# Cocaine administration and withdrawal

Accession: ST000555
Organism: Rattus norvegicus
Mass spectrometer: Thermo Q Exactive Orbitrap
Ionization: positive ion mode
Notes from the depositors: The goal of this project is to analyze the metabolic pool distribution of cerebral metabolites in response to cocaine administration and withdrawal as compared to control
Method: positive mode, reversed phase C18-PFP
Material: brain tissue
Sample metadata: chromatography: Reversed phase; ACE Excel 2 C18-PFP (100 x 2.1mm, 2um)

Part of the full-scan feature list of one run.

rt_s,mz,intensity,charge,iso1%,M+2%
37,80.2,4.3e4,-,-,-
37,605.8,4.2e4,-,-,-
37,612.9,4.2e4,-,-,-
37,780.3,4.2e4,-,-,-
37,866.5,4.1e4,-,-,-
37,588.9,3.8e4,-,-,-
37,997.2,3.6e4,-,-,-
37,849.9,3.6e4,-,-,-
37,752.6,3.6e4,-,-,-
37,566.6,3.2e4,-,-,-
37,391.0,3.1e4,-,-,-
37,941.0,3.0e4,-,-,-
37,578.8,1.4e5,1,42,-
37,478.7,1.3e5,-,-,-
37,442.8,1.1e5,-,-,-
37,526.7,1.0e5,-,-,-
37,630.7,9.9e4,1,64,-
37,714.8,8.5e4,1,45,-
37,782.3,8.1e4,-,-,-
37,109.1,7.9e4,-,-,-
37,496.7,7.1e4,1,50,-
37,799.7,6.8e4,-,-,-
37,764.6,6.8e4,-,-,-
37,394.8,6.6e4,-,-,-
37,564.8,6.5e4,-,-,-
37,368.0,6.4e4,-,-,-
37,664.1,6.2e4,-,-,-
37,535.5,5.8e4,-,-,-
37,598.8,5.7e4,-,-,-
37,830.2,5.3e4,-,-,-
37,435.9,5.1e4,-,-,-
37,998.2,5.0e4,-,-,-
37,344.9,4.9e4,-,-,-
37,946.9,4.8e4,1,88,-
37,680.9,4.8e4,-,-,-
37,897.6,4.8e4,1,87,-
37,85.1,4.7e4,-,-,-
37,530.8,4.5e4,-,-,-
37,959.4,4.5e4,-,-,-
37,716.9,4.5e4,-,-,-
